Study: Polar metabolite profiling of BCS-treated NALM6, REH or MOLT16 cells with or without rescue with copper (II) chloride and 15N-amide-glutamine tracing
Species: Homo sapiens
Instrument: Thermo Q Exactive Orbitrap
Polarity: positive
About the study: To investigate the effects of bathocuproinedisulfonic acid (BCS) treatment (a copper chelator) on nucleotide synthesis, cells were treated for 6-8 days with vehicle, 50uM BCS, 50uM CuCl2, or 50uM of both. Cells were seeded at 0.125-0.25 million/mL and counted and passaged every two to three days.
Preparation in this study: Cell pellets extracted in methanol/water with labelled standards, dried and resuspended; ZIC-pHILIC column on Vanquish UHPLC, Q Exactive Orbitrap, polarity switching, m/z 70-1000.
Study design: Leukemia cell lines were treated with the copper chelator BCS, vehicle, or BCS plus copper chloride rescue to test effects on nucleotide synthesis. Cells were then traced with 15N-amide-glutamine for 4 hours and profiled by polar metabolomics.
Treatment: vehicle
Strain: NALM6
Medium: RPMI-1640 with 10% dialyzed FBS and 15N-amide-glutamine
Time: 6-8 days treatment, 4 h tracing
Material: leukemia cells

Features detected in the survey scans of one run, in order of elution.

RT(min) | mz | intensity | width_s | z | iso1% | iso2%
1.77 | 722.592 | 1.8e5 | 48 | - | - | -
1.77 | 466.174 | 1.8e5 | 19 | - | - | -
1.77 | 740.555 | 1.8e5 | 56 | - | - | -
1.77 | 82.951 | 1.8e5 | 34 | - | - | -
1.77 | 88.289 | 1.8e5 | 26 | - | - | -
1.77 | 92.733 | 1.6e5 | 15 | - | - | -
1.77 | 81.170 | 1.5e5 | 9 | - | - | -
1.77 | 85.174 | 1.4e5 | 15 | - | - | -
1.77 | 82.731 | 1.3e5 | 12 | - | - | -
1.77 | 787.524 | 1.2e5 | 12 | - | - | -
1.77 | 765.555 | 1.2e5 | 12 | - | - | -
1.77 | 86.727 | 1.2e5 | 9 | - | - | -
1.77 | 81.729 | 1.1e5 | 13 | - | - | -
1.77 | 85.170 | 1.0e5 | 10 | - | - | -
1.77 | 775.540 | 1.0e5 | 12 | - | - | -
1.79 | 798.594 | 6.5e5 | 28 | - | - | -
1.79 | 862.621 | 4.8e5 | 31 | 1 | 46 | -
1.79 | 81.505 | 4.6e5 | 29 | - | - | -
1.79 | 638.569 | 3.8e5 | 23 | 1 | 49 | -
1.79 | 87.623 | 3.7e5 | 42 | - | - | -
1.79 | 154.990 | 3.5e5 | 9 | - | - | -
1.79 | 87.063 | 3.1e5 | 13 | - | - | -
1.79 | 690.537 | 3.0e5 | 19 | 1 | 48 | -
1.79 | 81.618 | 2.8e5 | 42 | - | - | -
1.79 | 354.335 | 2.7e5 | 25 | - | - | -
1.79 | 777.555 | 2.4e5 | 37 | - | - | -
1.79 | 728.519 | 2.3e5 | 23 | - | - | -
1.79 | 815.690 | 2.0e5 | 50 | - | - | -
1.79 | 758.214 | 2.0e5 | 10 | - | - | -
1.79 | 824.611 | 2.0e5 | 26 | 1 | 75 | -
1.79 | 678.501 | 2.0e5 | 17 | - | - | -
1.79 | 738.539 | 2.0e5 | 35 | - | - | -
1.79 | 852.550 | 1.9e5 | 16 | - | - | -
1.82 | 692.553 | 4.2e5 | 25 | 1 | 45 | -
1.82 | 780.583 | 3.3e5 | 50 | - | - | -
1.82 | 828.549 | 2.1e5 | 19 | - | - | -
1.82 | 84.283 | 2.1e5 | 44 | - | - | -
1.82 | 778.533 | 1.8e5 | 12 | - | - | -
1.82 | 87.509 | 1.8e5 | 45 | - | - | -
1.82 | 761.653 | 1.7e5 | 35 | - | - | -
1.82 | 426.305 | 1.7e5 | 13 | - | - | -
1.82 | 351.242 | 1.6e5 | 12 | - | - | -
1.82 | 738.504 | 1.4e5 | 9 | - | - | -
1.82 | 714.539 | 1.4e5 | 7 | - | - | -
1.82 | 810.674 | 1.3e5 | 19 | - | - | -
1.82 | 89.729 | 9.9e4 | 7 | - | - | -
1.84 | 352.319 | 6.1e5 | 23 | 1 | 26 | -
1.84 | 742.571 | 5.4e5 | 25 | 1 | 53 | -
1.84 | 680.516 | 4.9e5 | 23 | 1 | 47 | -
1.84 | 256.850 | 4.2e5 | 19 | 3 | 47 | -
1.84 | 446.992 | 3.5e5 | 15 | - | - | -
1.84 | 84.619 | 2.6e5 | 47 | - | - | -
1.84 | 237.112 | 2.5e5 | 20 | - | - | -
1.84 | 779.571 | 2.5e5 | 31 | - | - | -
1.84 | 313.142 | 2.3e5 | 45 | - | - | -
1.84 | 392.253 | 2.1e5 | 15 | - | - | -
1.84 | 764.593 | 2.1e5 | 47 | - | - | -
1.84 | 690.502 | 1.7e5 | 47 | - | - | -
1.84 | 453.368 | 1.7e5 | 34 | - | - | -
1.84 | 312.325 | 1.6e5 | 20 | - | - | -
1.84 | 532.385 | 1.6e5 | 19 | - | - | -
1.84 | 425.010 | 1.6e5 | 15 | - | - | -
1.84 | 305.267 | 1.4e5 | 10 | - | - | -
1.84 | 83.067 | 1.3e5 | 12 | - | - | -
1.84 | 468.389 | 1.2e5 | 15 | - | - | -
1.84 | 247.226 | 1.2e5 | 10 | - | - | -
1.84 | 78.503 | 1.1e5 | 13 | - | - | -
1.87 | 721.589 | 6.6e5 | 47 | - | - | -
1.87 | 360.179 | 4.3e5 | 37 | - | - | -
1.87 | 295.189 | 3.8e5 | 17 | - | - | -
1.87 | 84.396 | 3.1e5 | 29 | - | - | -
1.87 | 406.998 | 2.9e5 | 16 | - | - | -
1.87 | 221.117 | 2.8e5 | 17 | - | - | -
1.87 | 299.160 | 2.4e5 | 13 | - | - | -
1.87 | 666.432 | 2.2e5 | 17 | - | - | -
1.87 | 193.122 | 2.0e5 | 41 | - | - | -
1.87 | 717.522 | 1.7e5 | 48 | - | - | -
1.87 | 412.289 | 1.6e5 | 6 | - | - | -
1.87 | 576.409 | 1.6e5 | 19 | - | - | -
1.87 | 634.537 | 1.4e5 | 16 | - | - | -
1.87 | 385.774 | 1.4e5 | 13 | - | - | -
1.87 | 752.512 | 1.4e5 | 13 | - | - | -
1.87 | 86.950 | 1.4e5 | 31 | - | - | -
1.89 | 704.520 | 6.9e5 | 26 | 1 | 49 | -
1.89 | 84.507 | 6.5e5 | 26 | - | - | -
1.89 | 719.538 | 5.3e5 | 34 | - | - | -
1.89 | 327.007 | 4.9e5 | 23 | - | - | -
1.89 | 78.174 | 4.2e5 | 17 | - | - | -
1.89 | 689.553 | 3.9e5 | 26 | - | - | -
1.89 | 87.398 | 2.9e5 | 48 | - | - | -
1.89 | 209.117 | 2.8e5 | 19 | - | - | -
1.89 | 81.393 | 2.4e5 | 41 | - | - | -
1.89 | 267.194 | 2.4e5 | 20 | - | - | -
1.89 | 785.646 | 2.2e5 | 25 | - | - | -
1.89 | 255.122 | 2.1e5 | 19 | - | - | -
1.89 | 620.432 | 2.0e5 | 15 | - | - | -
1.89 | 243.684 | 1.9e5 | 22 | - | - | -
1.89 | 78.286 | 1.9e5 | 41 | - | - | -
1.89 | 729.587 | 1.9e5 | 39 | - | - | -
1.89 | 485.358 | 1.8e5 | 16 | - | - | -
1.89 | 731.573 | 1.6e5 | 10 | - | - | -
1.89 | 812.671 | 1.6e5 | 23 | - | - | -
1.89 | 449.348 | 1.5e5 | 16 | - | - | -
1.89 | 676.448 | 1.4e5 | 15 | - | - | -
1.89 | 512.416 | 1.3e5 | 23 | - | - | -
1.89 | 167.034 | 1.2e5 | 23 | - | - | -
1.89 | 783.599 | 1.1e5 | 10 | - | - | -
1.91 | 336.325 | 6.4e5 | 25 | 1 | 26 | -
1.91 | 329.004 | 5.5e5 | 23 | - | - | -
1.91 | 384.294 | 4.5e5 | 18 | - | - | -
1.91 | 650.437 | 4.3e5 | 19 | 1 | 35 | -
1.91 | 352.159 | 4.2e5 | 15 | - | - | -
1.91 | 457.303 | 3.9e5 | 26 | - | - | -
1.91 | 444.031 | 3.5e5 | 17 | - | - | -
1.91 | 401.340 | 3.0e5 | 29 | - | - | -
1.91 | 343.186 | 2.8e5 | 22 | - | - | -
1.91 | 799.598 | 2.6e5 | 41 | - | - | -
1.91 | 421.317 | 2.4e5 | 23 | - | - | -
1.91 | 781.587 | 2.2e5 | 34 | - | - | -
1.91 | 125.000 | 2.2e5 | 32 | - | - | -
1.91 | 354.247 | 2.1e5 | 15 | - | - | -
1.91 | 269.210 | 2.0e5 | 16 | - | - | -
1.91 | 764.551 | 2.0e5 | 47 | - | - | -
1.91 | 733.585 | 1.6e5 | 23 | - | - | -
1.91 | 352.304 | 1.6e5 | 13 | - | - | -
1.91 | 424.362 | 1.2e5 | 22 | - | - | -
1.91 | 471.071 | 1.2e5 | 10 | - | - | -
1.91 | 241.179 | 1.2e5 | 16 | - | - | -
1.94 | 118.065 | 5.8e5 | 40 | - | - | -
1.94 | 675.537 | 4.4e5 | 34 | 1 | 50 | -
1.94 | 368.262 | 3.4e5 | 16 | - | - | -
1.94 | 367.267 | 2.4e5 | 16 | - | - | -
1.94 | 308.278 | 2.2e5 | 25 | - | - | -
1.94 | 293.195 | 2.0e5 | 10 | - | - | -
1.94 | 369.237 | 2.0e5 | 15 | - | - | -
1.94 | 227.164 | 1.9e5 | 22 | - | - | -
1.94 | 530.288 | 1.8e5 | 17 | - | - | -
1.94 | 331.001 | 1.8e5 | 23 | - | - | -
1.94 | 255.158 | 1.7e5 | 19 | - | - | -
1.94 | 294.226 | 1.6e5 | 16 | - | - | -
1.94 | 442.336 | 1.5e5 | 18 | - | - | -
1.94 | 277.199 | 1.5e5 | 20 | - | - | -
1.94 | 223.169 | 1.4e5 | 12 | - | - | -
1.94 | 207.174 | 1.3e5 | 12 | - | - | -
1.96 | 343.152 | 5.9e5 | 26 | - | - | -
1.96 | 105.033 | 4.1e5 | 38 | - | - | -
1.96 | 395.291 | 2.7e5 | 20 | - | - | -
1.96 | 324.236 | 1.5e5 | 7 | - | - | -
1.96 | 101.060 | 1.5e5 | 23 | - | - | -
1.96 | 636.420 | 1.5e5 | 7 | - | - | -
1.96 | 310.221 | 1.4e5 | 12 | - | - | -
1.96 | 550.352 | 1.3e5 | 16 | - | - | -
1.99 | 373.174 | 3.0e5 | 23 | - | - | -
1.99 | 370.278 | 2.7e5 | 13 | - | - | -
1.99 | 362.758 | 2.2e5 | 19 | - | - | -
1.99 | 167.107 | 1.9e5 | 35 | - | - | -
1.99 | 293.174 | 1.9e5 | 28 | - | - | -
1.99 | 291.252 | 1.9e5 | 34 | - | - | -
1.99 | 572.333 | 1.7e5 | 13 | - | - | -
1.99 | 310.229 | 1.6e5 | 13 | - | - | -
1.99 | 272.221 | 1.4e5 | 32 | - | - | -
1.99 | 269.174 | 1.4e5 | 25 | - | - | -
1.99 | 288.252 | 1.3e5 | 38 | - | - | -
1.99 | 758.590 | 1.3e5 | 9 | - | - | -
2.01 | 731.603 | 3.2e5 | 53 | - | - | -
2.01 | 209.154 | 3.1e5 | 43 | - | - | -
2.01 | 269.137 | 2.2e5 | 19 | - | - | -
2.01 | 608.388 | 2.2e5 | 26 | - | - | -
2.01 | 523.359 | 2.0e5 | 15 | - | - | -
2.01 | 265.179 | 1.8e5 | 18 | - | - | -
2.01 | 213.149 | 1.7e5 | 15 | - | - | -
2.01 | 277.179 | 1.6e5 | 10 | - | - | -
2.01 | 181.122 | 1.5e5 | 12 | - | - | -
2.01 | 501.115 | 1.4e5 | 16 | - | - | -
2.01 | 508.376 | 1.3e5 | 7 | - | - | -
2.01 | 139.075 | 1.2e5 | 32 | - | - | -
2.01 | 191.143 | 1.2e5 | 23 | - | - | -
2.04 | 811.663 | 3.3e5 | 48 | - | - | -
2.04 | 378.986 | 2.9e5 | 21 | - | - | -
2.04 | 326.252 | 2.5e5 | 15 | - | - | -
2.04 | 175.148 | 2.2e5 | 34 | - | - | -
2.04 | 356.013 | 2.2e5 | 21 | - | - | -
2.04 | 195.138 | 2.0e5 | 37 | - | - | -
2.04 | 482.323 | 1.7e5 | 15 | - | - | -
2.04 | 652.411 | 1.5e5 | 10 | - | - | -
2.04 | 487.099 | 1.3e5 | 9 | - | - | -
2.04 | 133.101 | 1.3e5 | 52 | - | - | -
2.06 | 393.158 | 5.5e5 | 13 | - | - | -
2.06 | 357.086 | 4.1e5 | 19 | - | - | -
2.06 | 352.131 | 3.0e5 | 16 | - | - | -
2.06 | 193.159 | 2.8e5 | 38 | - | - | -
2.06 | 358.366 | 2.5e5 | 47 | - | - | -
2.06 | 114.037 | 2.3e5 | 21 | - | - | -
2.06 | 91.054 | 2.3e5 | 32 | - | - | -
2.06 | 192.138 | 2.0e5 | 28 | - | - | -
2.06 | 242.175 | 1.8e5 | 59 | - | - | -
2.06 | 312.237 | 1.6e5 | 16 | - | - | -
2.06 | 209.060 | 1.6e5 | 35 | - | - | -
2.06 | 225.148 | 1.5e5 | 31 | - | - | -
2.06 | 211.133 | 1.5e5 | 18 | - | - | -
2.06 | 272.185 | 1.3e5 | 13 | - | - | -
2.06 | 353.252 | 1.3e5 | 10 | - | - | -
2.06 | 283.078 | 1.2e5 | 119 | - | - | -
2.06 | 147.081 | 1.1e5 | 9 | - | - | -
2.06 | 361.182 | 1.1e5 | 10 | - | - | -
2.08 | 522.356 | 6.6e5 | 19 | - | - | -
2.08 | 295.210 | 5.6e5 | 15 | - | - | -
2.08 | 520.333 | 3.9e5 | 19 | - | - | -
2.08 | 211.169 | 2.7e5 | 46 | - | - | -
2.08 | 211.097 | 2.5e5 | 25 | - | - | -
2.08 | 544.341 | 1.8e5 | 29 | - | - | -
2.08 | 254.211 | 1.6e5 | 29 | - | - | -
2.08 | 648.626 | 1.3e5 | 34 | - | - | -
2.08 | 139.112 | 1.2e5 | 13 | - | - | -
2.08 | 884.608 | 1.2e5 | 15 | - | - | -
2.11 | 208.170 | 2.5e5 | 34 | - | - | -
2.11 | 217.107 | 2.1e5 | 34 | - | - | -
2.11 | 200.165 | 1.8e5 | 49 | - | - | -
2.11 | 240.195 | 1.5e5 | 13 | - | - | -
2.11 | 250.062 | 1.5e5 | 12 | - | - | -
2.13 | 214.180 | 4.3e5 | 46 | - | - | -
2.13 | 180.175 | 3.8e5 | 16 | - | - | -
2.13 | 564.357 | 3.0e5 | 18 | - | - | -
2.13 | 776.603 | 1.4e5 | 9 | - | - | -
2.13 | 99.055 | 1.3e5 | 25 | - | - | -
2.13 | 789.541 | 1.2e5 | 13 | - | - | -
2.13 | 258.205 | 1.2e5 | 6 | - | - | -
2.13 | 202.180 | 9.9e4 | 13 | - | - | -
2.16 | 309.125 | 5.6e5 | 15 | 1 | 18 | -
2.16 | 198.186 | 5.5e5 | 21 | - | - | -
2.16 | 476.306 | 5.3e5 | 21 | 1 | 28 | -
2.16 | 78.174 | 3.3e5 | 18 | - | - | -
2.16 | 237.169 | 2.7e5 | 23 | - | - | -
2.16 | 281.195 | 2.4e5 | 18 | - | - | -
2.16 | 163.148 | 1.7e5 | 43 | - | - | -
2.16 | 815.558 | 1.6e5 | 22 | - | - | -
2.18 | 137.082 | 4.8e5 | 16 | - | - | -
2.18 | 140.082 | 4.1e5 | 18 | - | - | -
2.18 | 216.196 | 3.3e5 | 25 | - | - | -
2.18 | 181.159 | 2.5e5 | 22 | - | - | -
2.18 | 152.082 | 2.0e5 | 16 | - | - | -
2.18 | 163.112 | 1.4e5 | 163 | - | - | -
2.18 | 266.172 | 1.3e5 | 13 | - | - | -
2.18 | 151.112 | 1.3e5 | 28 | - | - | -
2.18 | 89.071 | 1.2e5 | 10 | - | - | -
2.21 | 125.082 | 3.1e5 | 34 | - | - | -
2.21 | 302.242 | 2.6e5 | 25 | - | - | -
2.21 | 473.082 | 1.8e5 | 19 | - | - | -
2.21 | 410.325 | 1.5e5 | 12 | - | - | -
2.21 | 164.143 | 1.3e5 | 118 | - | - | -
2.21 | 357.277 | 1.2e5 | 9 | - | - | -
2.21 | 728.554 | 1.0e5 | 10 | - | - | -
2.21 | 123.117 | 9.5e4 | 10 | - | - | -
2.23 | 343.294 | 3.7e5 | 18 | - | - | -
2.23 | 123.080 | 2.1e5 | 68 | - | - | -
2.23 | 300.288 | 1.7e5 | 33 | - | - | -
2.23 | 236.047 | 1.7e5 | 6 | - | - | -
2.23 | 288.289 | 1.4e5 | 29 | - | - | -
2.23 | 348.063 | 1.3e5 | 25 | - | - | -
2.23 | 142.123 | 1.3e5 | 21 | - | - | -
2.26 | 136.087 | 3.0e5 | 16 | - | - | -
2.26 | 122.071 | 2.9e5 | 13 | - | - | -
2.26 | 126.066 | 1.1e5 | 12 | - | - | -
2.28 | 101.071 | 5.4e5 | 13 | - | - | -
2.28 | 230.175 | 4.3e5 | 15 | - | - | -
2.28 | 193.144 | 3.1e5 | 13 | - | - | -
2.28 | 327.200 | 2.7e5 | 13 | - | - | -
2.28 | 138.103 | 2.2e5 | 19 | - | - | -
2.28 | 183.102 | 1.7e5 | 40 | - | - | -
2.28 | 502.244 | 1.6e5 | 49 | - | - | -
2.28 | 274.273 | 1.6e5 | 24 | - | - | -
2.28 | 282.278 | 1.4e5 | 46 | - | - | -
2.28 | 223.154 | 1.2e5 | 9 | - | - | -
2.28 | 812.670 | 1.2e5 | 22 | - | - | -
2.28 | 339.288 | 1.1e5 | 9 | - | - | -
2.28 | 260.185 | 1.0e5 | 7 | - | - | -
2.28 | 267.179 | 9.4e4 | 13 | - | - | -
2.30 | 157.136 | 5.9e5 | 18 | - | - | -
2.30 | 178.123 | 5.5e5 | 125 | - | - | -
2.30 | 112.087 | 4.3e5 | 26 | - | - | -
2.30 | 184.170 | 1.5e5 | 27 | - | - | -
2.30 | 129.102 | 1.4e5 | 10 | - | - | -
2.30 | 135.102 | 1.2e5 | 7 | - | - | -
2.30 | 179.107 | 1.1e5 | 9 | - | - | -
2.33 | 427.094 | 2.2e5 | 10 | - | - | -
2.33 | 281.139 | 1.9e5 | 106 | - | - | -
2.33 | 760.650 | 1.7e5 | 9 | - | - | -
2.33 | 219.057 | 1.6e5 | 21 | - | - | -
2.33 | 228.159 | 7.9e4 | 31 | - | - | -
2.35 | 222.031 | 4.6e5 | 12 | - | - | -
2.35 | 155.107 | 2.3e5 | 59 | - | - | -
2.35 | 224.028 | 1.7e5 | 9 | - | - | -
2.35 | 516.009 | 1.7e5 | 12 | - | - | -
2.35 | 453.342 | 1.7e5 | 15 | - | - | -
2.35 | 128.107 | 1.4e5 | 129 | - | - | -
2.35 | 137.096 | 1.2e5 | 38 | - | - | -
2.38 | 73.076 | 4.4e5 | 18 | - | - | -
2.38 | 97.076 | 4.4e5 | 12 | - | - | -
2.38 | 196.097 | 3.8e5 | 12 | - | - | -
2.38 | 174.149 | 2.1e5 | 18 | - | - | -
2.38 | 101.060 | 1.2e5 | 28 | - | - | -
2.38 | 156.081 | 1.2e5 | 18 | - | - | -
2.38 | 258.169 | 1.1e5 | 24 | - | - | -
2.38 | 135.117 | 9.2e4 | 10 | - | - | -
2.38 | 181.122 | 7.9e4 | 24 | - | - | -
2.40 | 445.051 | 5.4e5 | 9 | 1 | 21 | -
2.40 | 238.082 | 2.3e5 | 12 | - | - | -
2.40 | 302.195 | 1.9e5 | 13 | - | - | -
2.40 | 156.138 | 1.7e5 | 34 | - | - | -
2.40 | 221.170 | 1.6e5 | 13 | - | - | -
2.40 | 158.118 | 1.3e5 | 78 | - | - | -
2.40 | 137.060 | 1.3e5 | 31 | - | - | -
2.40 | 136.076 | 1.2e5 | 43 | - | - | -
2.40 | 805.551 | 1.1e5 | 22 | - | - | -
2.43 | 198.149 | 6.7e5 | 7 | - | - | -
2.43 | 216.159 | 2.7e5 | 6 | - | - | -
2.43 | 365.007 | 2.5e5 | 9 | - | - | -
2.43 | 180.102 | 2.5e5 | 38 | - | - | -
2.43 | 109.101 | 1.1e5 | 50 | - | - | -
2.43 | 776.603 | 1.1e5 | 18 | - | - | -
2.43 | 369.350 | 9.4e4 | 31 | - | - | -
2.43 | 160.133 | 9.2e4 | 43 | - | - | -
2.45 | 528.181 | 4.0e5 | 7 | - | - | -
2.45 | 133.086 | 2.5e5 | 37 | - | - | -
2.48 | 212.149 | 3.8e5 | 19 | - | - | -
2.48 | 139.112 | 8.6e4 | 34 | - | - | -
2.48 | 141.091 | 7.5e4 | 9 | - | - | -
2.50 | 121.076 | 1.1e5 | 61 | - | - | -
2.50 | 186.113 | 9.9e4 | 13 | - | - | -
2.50 | 462.966 | 9.6e4 | 48 | - | - | -
2.50 | 448.232 | 8.3e4 | 74 | - | - | -
2.53 | 177.112 | 2.2e5 | 24 | - | - | -
2.53 | 537.192 | 8.9e4 | 15 | - | - | -
2.53 | 147.081 | 8.5e4 | 27 | - | - | -
2.53 | 725.554 | 7.7e4 | 33 | - | - | -
2.55 | 85.076 | 5.7e5 | 6 | - | - | -
2.55 | 149.071 | 3.8e5 | 81 | - | - | -
2.55 | 227.175 | 2.1e5 | 34 | - | - | -
2.55 | 154.990 | 1.6e5 | 87 | - | - | -
2.55 | 160.076 | 1.3e5 | 16 | - | - | -
2.55 | 327.200 | 8.6e4 | 21 | - | - | -
2.55 | 305.249 | 8.1e4 | 30 | - | - | -
2.57 | 138.091 | 1.9e5 | 53 | - | - | -
2.57 | 202.144 | 7.3e4 | 12 | - | - | -
2.60 | 208.016 | 1.9e5 | 16 | - | - | -
2.60 | 184.133 | 1.2e5 | 39 | - | - | -
2.60 | 129.102 | 7.9e4 | 28 | - | - | -
2.60 | 187.097 | 7.8e4 | 21 | - | - | -
2.60 | 125.096 | 7.3e4 | 7 | - | - | -
2.62 | 173.133 | 7.3e4 | 16 | - | - | -
2.65 | 89.060 | 1.6e5 | 31 | - | - | -
2.65 | 169.086 | 1.5e5 | 52 | - | - | -
2.65 | 128.143 | 7.3e4 | 51 | - | - | -
2.65 | 373.060 | 7.0e4 | 13 | - | - | -
2.65 | 227.164 | 6.5e4 | 16 | - | - | -
2.67 | 431.035 | 4.4e5 | 31 | 1 | 23 | -
2.67 | 272.185 | 6.6e4 | 12 | - | - | -
2.70 | 194.081 | 4.1e5 | 16 | - | - | -
2.70 | 168.123 | 3.8e5 | 21 | - | - | -
2.70 | 294.053 | 2.3e5 | 18 | - | - | -
2.70 | 170.045 | 1.9e5 | 21 | - | - | -
2.70 | 221.170 | 8.2e4 | 7 | - | - | -
2.70 | 702.536 | 7.8e4 | 39 | - | - | -
2.70 | 211.133 | 6.1e4 | 7 | - | - | -
2.72 | 156.102 | 2.0e5 | 37 | - | - | -
2.72 | 100.076 | 1.9e5 | 65 | - | - | -
2.72 | 366.074 | 1.3e5 | 25 | - | - | -
2.72 | 238.089 | 8.4e4 | 40 | - | - | -
2.72 | 314.180 | 8.1e4 | 19 | - | - | -
2.72 | 243.133 | 7.2e4 | 19 | - | - | -
2.72 | 206.067 | 6.4e4 | 22 | - | - | -
2.75 | 98.071 | 6.0e5 | 6 | - | - | -
2.75 | 203.062 | 7.8e4 | 15 | - | - | -
2.75 | 536.166 | 7.8e4 | 24 | - | - | -
2.77 | 139.075 | 9.2e4 | 30 | - | - | -
2.77 | 188.056 | 9.2e4 | 36 | - | - | -
2.77 | 760.650 | 8.1e4 | 21 | - | - | -
2.77 | 266.172 | 7.1e4 | 10 | - | - | -
2.77 | 648.626 | 6.0e4 | 12 | - | - | -
2.80 | 136.062 | 1.6e5 | 45 | - | - | -
2.82 | 300.089 | 6.7e5 | 28 | - | - | -
2.85 | 169.097 | 1.3e5 | 45 | - | - | -
2.85 | 191.092 | 7.6e4 | 10 | - | - | -
2.87 | 208.154 | 1.0e5 | 19 | - | - | -
2.87 | 197.092 | 8.1e4 | 25 | - | - | -
2.90 | 137.071 | 4.0e5 | 34 | - | - | -
2.90 | 173.201 | 1.5e5 | 112 | - | - | -
2.90 | 154.098 | 1.0e5 | 13 | - | - | -
2.90 | 172.097 | 8.4e4 | 42 | - | - | -
2.92 | 144.066 | 3.0e5 | 27 | - | - | -
2.92 | 142.086 | 1.4e5 | 47 | - | - | -
2.92 | 475.073 | 1.3e5 | 22 | - | - | -
2.92 | 280.099 | 8.5e4 | 30 | - | - | -
2.92 | 174.113 | 8.0e4 | 27 | - | - | -
2.92 | 290.268 | 7.0e4 | 28 | - | - | -
2.92 | 186.113 | 6.5e4 | 10 | - | - | -
2.95 | 192.069 | 3.5e5 | 21 | - | - | -
2.95 | 134.081 | 2.6e5 | 18 | - | - | -
2.97 | 227.066 | 1.1e5 | 19 | - | - | -
3.00 | 355.062 | 3.7e5 | 16 | - | - | -
